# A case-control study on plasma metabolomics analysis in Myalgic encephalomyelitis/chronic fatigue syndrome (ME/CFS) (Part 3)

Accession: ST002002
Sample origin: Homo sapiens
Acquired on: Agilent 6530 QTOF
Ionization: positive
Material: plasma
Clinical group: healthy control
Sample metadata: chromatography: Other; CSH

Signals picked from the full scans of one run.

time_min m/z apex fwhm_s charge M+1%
1.49 602.297 6.7e3 4 - -
1.49 200.074 6.2e3 52 - -
1.49 532.900 3.8e3 7 1 48
1.49 478.330 3.8e3 3 - -
1.49 205.191 3.6e3 10 - -
1.49 197.174 2.6e3 8 - -
1.49 126.088 2.4e3 2 - -
1.49 522.879 7.6e3 9 1 35
1.49 1116.535 7.6e3 2 1 56
1.49 1080.560 5.8e3 2 1 66
1.49 810.599 5.7e3 3 1 46
1.49 679.161 4.7e3 6 - -
1.49 576.282 4.4e3 4 - -
1.49 205.188 4.2e3 24 - -
1.49 214.090 4.1e3 12 - -
1.49 1013.650 3.9e3 2 - -
1.49 651.444 3.1e3 2 - -
1.49 219.205 2.9e3 6 - -
1.49 634.239 2.5e3 5 - -
1.49 959.436 2.5e3 2 - -
1.49 272.150 2.4e3 5 - -
1.50 524.344 5.9e3 2 - -
1.51 681.161 5.4e3 5 - -
1.51 130.102 3.1e3 9 - -
1.52 454.293 4.7e3 3 - -
1.52 587.226 4.5e3 5 1 33
1.52 135.082 4.2e3 21 - -
1.52 924.015 3.5e3 83 - -
1.52 962.172 2.9e3 4 1 47
1.52 383.326 2.4e3 17 - -
1.53 585.227 9.9e3 5 - -
1.53 125.094 8.5e3 5 - -
1.53 152.049 3.5e3 11 - -
1.53 222.113 3.5e3 7 - -
1.53 228.205 3.2e3 4 - -
1.54 136.066 2.8e3 6 - -
1.54 301.288 2.6e3 9 - -
1.54 150.103 2.5e3 15 - -
1.54 524.354 4.9e3 2 - -
1.54 276.197 3.7e3 10 - -
1.55 239.147 2.9e3 12 - -
1.56 674.506 3.1e3 4 - -
1.56 391.280 2.9e3 3 - -
1.56 214.193 2.6e3 4 - -
1.57 480.336 5.2e3 3 2 51
1.57 139.122 4.8e3 13 - -
1.57 586.451 4.1e3 3 - -
1.57 214.088 3.8e3 3 - -
1.57 942.631 3.4e3 3 1 59
1.57 502.841 2.6e3 4 - -
1.57 133.141 2.5e3 16 - -
1.58 898.607 7.7e3 3 1 49
1.58 458.328 5.3e3 2 - -
1.58 162.114 3.1e3 2 - -
1.58 630.477 3.0e3 3 - -
1.58 458.820 2.9e3 2 - -
1.59 854.582 1.2e4 3 1 53
1.59 498.393 5.8e3 2 - -
1.59 542.425 4.9e3 3 1 43
1.59 768.528 3.0e3 4 - -
1.59 454.371 5.0e3 3 - -
1.59 504.342 4.2e3 5 1 42
1.59 410.350 2.6e3 3 - -
1.60 253.237 4.8e3 13 - -
1.60 228.106 3.5e3 22 - -
1.60 168.115 2.7e3 8 - -
1.61 272.261 4.9e3 3 - -
1.62 360.257 6.2e3 2 - -
1.62 390.281 3.0e3 8 - -
1.63 283.262 5.4e3 3 - -
1.63 144.173 4.1e3 17 - -
1.64 214.092 5.2e3 7 - -
1.64 146.154 2.6e3 5 - -
1.64 332.330 9.9e3 3 1 29
1.64 611.244 5.0e3 3 - -
1.64 370.292 3.5e3 5 - -
1.64 580.361 2.6e3 4 - -
1.65 414.317 8.2e3 4 1 36
1.65 544.336 3.4e3 5 - -
1.65 240.226 2.6e3 9 - -
1.65 330.331 2.6e3 8 - -
1.65 415.330 2.4e3 2 - -
1.66 414.321 8.5e3 4 - -
1.66 391.283 2.9e3 6 - -
1.67 300.146 9.8e3 45 - -
1.67 330.243 5.8e3 4 - -
1.67 343.290 2.7e3 9 - -
1.67 572.376 2.4e3 3 - -
1.68 239.151 3.7e3 7 - -
1.68 222.114 2.6e3 7 - -
1.68 128.106 2.6e3 4 - -
1.68 258.100 4.5e3 3 - -
1.68 228.207 3.2e3 3 - -
1.69 162.117 3.3e3 10 - -
1.69 231.140 2.4e3 2 - -
1.70 341.350 1.2e4 3 1 29
1.70 357.347 5.6e3 3 1 34
1.71 480.341 8.8e3 2 - -
1.71 357.343 5.0e3 4 1 38
1.71 594.375 4.8e3 6 1 47
1.71 367.269 2.8e3 14 - -
1.72 272.263 5.3e3 4 - -
1.73 350.298 8.2e3 12 - -
1.73 125.097 6.8e3 5 - -
1.74 348.308 2.5e3 6 - -
1.75 125.092 6.2e3 6 - -
1.75 301.292 2.5e3 9 - -
1.76 122.063 1.2e4 18 - -
1.76 230.139 7.9e3 82 - -
1.76 250.987 6.1e3 19 - -
1.76 283.259 4.5e3 9 - -
1.77 482.360 8.5e3 4 1 22
1.77 255.232 5.3e3 44 - -
1.77 218.120 2.5e3 7 - -
1.78 162.114 3.3e3 4 - -
1.78 299.259 4.4e3 16 - -
1.78 348.302 3.1e3 9 - -
1.78 483.358 2.9e3 4 - -
1.78 544.923 2.4e3 20 - -
1.79 346.242 5.4e3 3 - -
1.79 347.243 4.0e3 4 - -
1.79 924.022 3.2e3 15 - -
1.79 206.093 2.8e3 5 - -
1.79 217.108 2.4e3 2 - -
1.80 136.067 2.9e3 5 - -
1.81 331.283 4.5e3 6 - -
1.81 551.928 2.7e3 20 - -
1.81 128.104 2.5e3 7 - -
1.82 496.342 4.5e3 4 - -
1.82 453.228 4.5e3 36 - -
1.83 548.370 3.8e3 4 1 44
1.83 228.109 3.0e3 5 - -
1.83 390.287 2.5e3 15 - -
1.83 692.493 2.9e3 4 1 40
1.83 224.130 2.8e3 14 - -
1.83 202.070 2.5e3 2 - -
1.84 599.243 9.5e3 4 1 33
1.84 241.220 6.4e3 31 - -
1.84 695.162 5.0e3 3 - -
1.84 523.883 3.0e3 9 - -
1.84 276.198 2.9e3 4 - -
1.85 532.338 6.5e3 3 1 34
1.85 616.313 3.8e3 3 - -
1.85 693.180 3.1e3 3 - -
1.85 590.296 2.5e3 4 - -
1.86 166.099 7.5e3 22 - -
1.86 604.442 3.7e3 4 1 55
1.86 648.462 3.7e3 6 - -
1.86 390.280 3.1e3 5 - -
1.86 560.412 2.8e3 10 1 50
1.86 516.389 2.4e3 4 - -
1.87 125.097 7.9e3 4 - -
1.87 214.089 4.1e3 11 - -
1.87 776.572 2.6e3 2 - -
1.87 218.126 2.6e3 4 - -
1.88 283.263 4.3e3 12 - -
1.88 228.105 3.2e3 7 - -
1.88 732.544 2.8e3 3 - -
1.88 533.903 2.5e3 6 - -
1.88 162.115 2.5e3 3 - -
1.89 688.524 3.4e3 3 - -
1.89 380.281 3.1e3 9 - -
1.90 492.236 5.8e3 5 - -
1.90 299.255 2.5e3 8 - -
1.91 300.289 7.2e3 6 - -
1.91 600.468 5.4e3 3 - -
1.91 644.493 3.3e3 3 - -
1.92 562.946 3.8e3 11 - -
1.93 512.411 7.8e3 2 - -
1.93 556.441 7.1e3 3 - -
1.93 508.374 5.8e3 4 1 38
1.93 355.096 4.5e3 2 - -
1.93 783.496 2.4e3 43 - -
1.93 350.306 1.0e4 9 - -
1.93 135.082 4.2e3 22 - -
1.94 468.387 6.9e3 3 - -
1.94 331.284 4.0e3 5 - -
1.95 424.362 1.0e4 2 - -
1.95 283.261 4.9e3 17 - -
1.96 372.347 1.0e4 5 - -
1.96 200.075 6.0e3 23 - -
1.96 292.283 4.1e3 3 - -
1.96 205.191 3.3e3 6 - -
1.96 474.274 3.1e3 4 - -
1.97 336.318 1.2e4 3 1 25
1.97 372.344 8.5e3 3 - -
1.97 380.328 8.1e3 4 - -
1.97 323.196 4.9e3 39 - -
1.97 214.090 3.9e3 5 - -
1.97 319.283 3.4e3 3 - -
1.97 163.096 2.6e3 6 - -
1.97 430.252 2.4e3 3 - -
1.98 125.093 7.5e3 8 - -
1.98 130.101 3.1e3 6 - -
1.98 348.304 2.9e3 7 - -
1.98 270.020 2.4e3 13 - -
1.98 135.084 4.9e3 13 - -
1.99 162.119 3.0e3 6 - -
2.01 139.120 4.4e3 6 - -
2.01 551.933 3.1e3 8 - -
2.02 533.251 3.6e3 11 - -
2.03 554.463 2.8e3 3 - -
2.03 276.198 2.7e3 3 - -
2.03 348.298 2.5e3 5 - -
2.04 463.129 7.8e3 3 - -
2.04 464.133 4.2e3 2 - -
2.04 445.116 4.0e3 3 1 41
2.04 371.100 3.9e3 3 - -
2.04 380.280 3.7e3 6 - -
2.06 214.093 3.8e3 13 - -
2.07 125.097 6.1e3 3 - -
2.07 394.351 2.9e3 12 - -
2.07 439.424 2.4e3 4 - -
2.08 289.271 4.0e3 10 - -
2.08 350.310 1.2e4 17 - -
2.08 352.319 4.5e3 6 - -
2.08 242.120 4.2e3 10 - -
2.08 162.115 2.7e3 11 - -
2.09 258.100 5.5e3 26 - -
2.09 526.391 2.7e3 3 - -
2.09 128.104 2.5e3 3 - -
2.10 331.284 4.8e3 4 - -
2.10 246.240 3.4e3 13 - -
2.10 206.095 2.6e3 3 - -
2.11 306.298 3.5e3 11 - -
2.11 390.287 2.8e3 12 - -
2.12 302.144 2.5e3 11 - -
2.12 348.306 3.4e3 6 - -
2.13 398.363 4.7e3 3 - -
2.13 167.014 2.7e3 8 - -
2.13 270.022 2.5e3 10 - -
2.14 255.233 5.5e3 20 - -
2.14 426.201 3.1e3 29 - -
2.15 272.262 4.6e3 5 - -
2.15 133.140 3.6e3 2 - -
2.15 383.327 3.5e3 9 - -
2.15 559.948 3.1e3 20 - -
2.16 228.109 3.3e3 5 - -
2.17 125.097 7.1e3 4 - -
2.17 331.281 5.2e3 18 - -
2.17 428.372 4.9e3 7 - -
2.17 240.227 4.6e3 15 - -
2.17 379.241 3.4e3 5 - -
2.17 301.288 2.9e3 18 - -
2.17 406.251 2.4e3 3 - -
2.19 228.207 3.3e3 27 - -
2.19 391.283 3.0e3 11 - -
2.20 165.112 5.1e3 27 - -
2.20 380.278 3.9e3 7 - -
2.20 367.266 3.9e3 5 - -
2.20 222.115 2.7e3 12 - -
2.21 230.139 7.2e3 81 - -
2.21 267.253 2.6e3 3 - -
2.22 280.162 6.9e3 50 - -
2.22 258.103 4.8e3 4 - -
2.22 228.106 3.7e3 14 - -
2.22 551.927 2.9e3 9 - -
2.22 474.345 2.8e3 3 - -
2.22 544.927 2.4e3 7 - -
2.23 151.096 5.0e3 29 - -
2.23 924.013 2.9e3 17 - -
2.23 128.105 2.6e3 3 - -
2.24 532.898 5.4e3 6 - -
2.24 162.119 3.5e3 6 - -
2.25 614.260 4.1e3 4 - -
2.25 604.316 2.5e3 4 - -
2.26 630.330 5.5e3 4 1 37
2.26 615.258 4.6e3 4 1 31
2.26 500.430 3.0e3 3 - -
2.26 217.109 2.6e3 4 - -
2.26 746.555 2.4e3 2 - -
2.27 546.355 9.1e3 4 1 40
2.27 707.195 5.3e3 3 - -
2.27 139.121 5.1e3 16 - -
2.27 709.197 3.8e3 4 - -
2.27 649.237 3.1e3 5 - -
2.27 214.090 4.2e3 4 - -
2.27 272.265 4.1e3 3 - -
2.27 338.092 3.6e3 22 - -
2.27 702.538 2.7e3 4 - -
2.27 438.381 2.6e3 10 - -
2.27 136.072 2.5e3 3 - -
2.28 613.259 1.0e4 5 - -
2.28 255.235 5.0e3 11 - -
2.28 205.189 4.3e3 12 - -
2.28 658.507 4.0e3 4 - -
2.28 239.149 3.6e3 26 - -
2.28 924.019 2.8e3 2 - -
2.28 651.231 2.5e3 4 - -
2.28 533.909 2.5e3 11 - -
2.28 568.338 2.5e3 4 - -
2.29 166.099 6.4e3 4 - -
2.29 214.190 3.1e3 9 - -
2.30 126.093 2.5e3 5 - -
2.31 168.119 2.7e3 8 - -
2.32 570.455 6.3e3 3 1 27
2.32 239.147 4.1e3 11 - -
2.32 153.132 2.7e3 7 - -
2.32 615.485 2.4e3 3 - -
2.32 135.083 5.8e3 24 - -
2.32 167.016 2.7e3 10 - -
2.32 520.882 2.5e3 10 - -
2.34 125.098 7.4e3 5 - -
2.34 548.925 3.4e3 31 - -
2.34 483.408 3.2e3 3 - -
2.35 386.272 6.3e3 3 - -
2.35 200.074 6.1e3 20 - -
2.35 387.277 6.0e3 3 - -
2.35 255.230 4.9e3 5 - -
2.35 272.265 3.3e3 3 - -
2.36 258.097 4.7e3 4 - -
2.36 228.211 3.8e3 4 - -
2.36 228.108 3.4e3 3 - -
2.36 130.103 3.0e3 6 - -
2.37 438.378 1.3e4 3 1 24
2.37 214.093 3.2e3 3 - -
2.37 301.291 2.7e3 12 - -
2.37 352.105 2.6e3 3 - -
2.37 394.351 1.0e4 3 1 27
2.37 360.361 3.4e3 3 - -
2.37 377.324 3.4e3 3 - -
2.37 367.271 3.0e3 5 - -
2.38 350.312 1.1e4 3 - -
2.38 650.438 9.8e3 6 1 48
2.38 256.258 4.0e3 3 - -
2.38 145.087 2.9e3 6 - -
2.38 390.301 2.6e3 4 - -
2.38 217.105 2.5e3 13 - -
2.39 242.121 5.0e3 19 - -
2.39 302.144 2.5e3 10 - -
2.40 352.248 2.6e3 14 - -
2.40 924.014 2.6e3 18 - -
2.40 544.921 2.4e3 11 - -
2.41 165.113 5.2e3 33 - -
2.41 272.259 4.7e3 8 - -
2.41 205.188 3.5e3 15 - -
2.42 125.099 7.8e3 3 - -
2.42 214.087 3.1e3 5 - -
2.42 122.065 1.1e4 9 - -
2.42 424.261 3.6e3 3 - -
2.42 550.385 3.2e3 4 1 31
2.42 348.303 2.7e3 9 - -
2.42 136.068 2.6e3 9 - -
2.43 350.302 9.6e3 14 - -
2.43 246.242 2.4e3 5 - -
2.45 276.198 3.7e3 13 - -
2.46 162.116 3.2e3 4 - -
2.46 242.125 3.1e3 5 - -
2.46 123.086 2.6e3 4 - -
2.47 152.052 3.2e3 4 - -
2.47 125.094 6.7e3 6 - -
2.47 426.206 3.2e3 6 - -
2.48 428.373 5.4e3 4 1 32
2.48 269.231 5.0e3 3 - -
2.48 390.284 2.5e3 17 - -
2.49 283.261 4.7e3 28 - -
2.50 533.911 2.5e3 3 - -
2.52 253.238 5.6e3 35 - -
2.52 165.114 3.9e3 5 - -
2.52 566.941 3.2e3 11 - -
2.52 162.112 2.9e3 5 - -
2.52 214.194 2.7e3 10 - -
2.52 267.255 2.6e3 5 - -
2.52 426.197 2.5e3 2 - -
2.52 128.108 2.6e3 2 - -
2.52 622.411 2.4e3 6 - -
2.52 520.886 2.4e3 5 - -
2.53 214.090 3.6e3 14 - -
2.54 346.276 3.9e3 4 - -
2.55 351.311 2.6e3 5 - -
2.55 222.113 2.4e3 8 - -
2.56 258.098 5.4e3 4 - -
2.56 242.120 3.9e3 4 - -
2.56 174.128 3.3e3 3 - -
2.56 524.374 2.6e3 6 - -
2.57 166.101 6.3e3 14 - -
2.57 374.360 4.6e3 3 - -
2.57 228.206 4.2e3 7 - -
2.57 533.902 3.3e3 4 - -
2.57 162.116 3.2e3 5 - -
2.58 240.226 4.0e3 8 - -
2.58 282.276 3.8e3 3 - -
2.59 239.150 3.9e3 14 - -
2.59 533.910 3.4e3 4 - -
2.61 354.335 1.1e4 5 1 22
2.61 441.441 4.9e3 5 - -
2.61 695.144 4.0e3 29 - -
2.61 219.206 3.0e3 38 - -
2.61 146.153 2.9e3 9 - -
2.61 255.232 4.7e3 7 - -
2.61 351.301 2.9e3 7 - -
2.62 125.098 8.5e3 6 - -
2.62 312.360 6.8e3 4 - -
2.63 276.196 2.8e3 8 - -
2.64 138.125 5.0e3 74 - -
2.64 151.096 3.8e3 21 - -
2.64 283.263 3.8e3 6 - -
2.64 336.328 2.8e3 2 - -
2.64 167.101 2.6e3 2 - -
2.65 398.371 4.3e3 7 - -
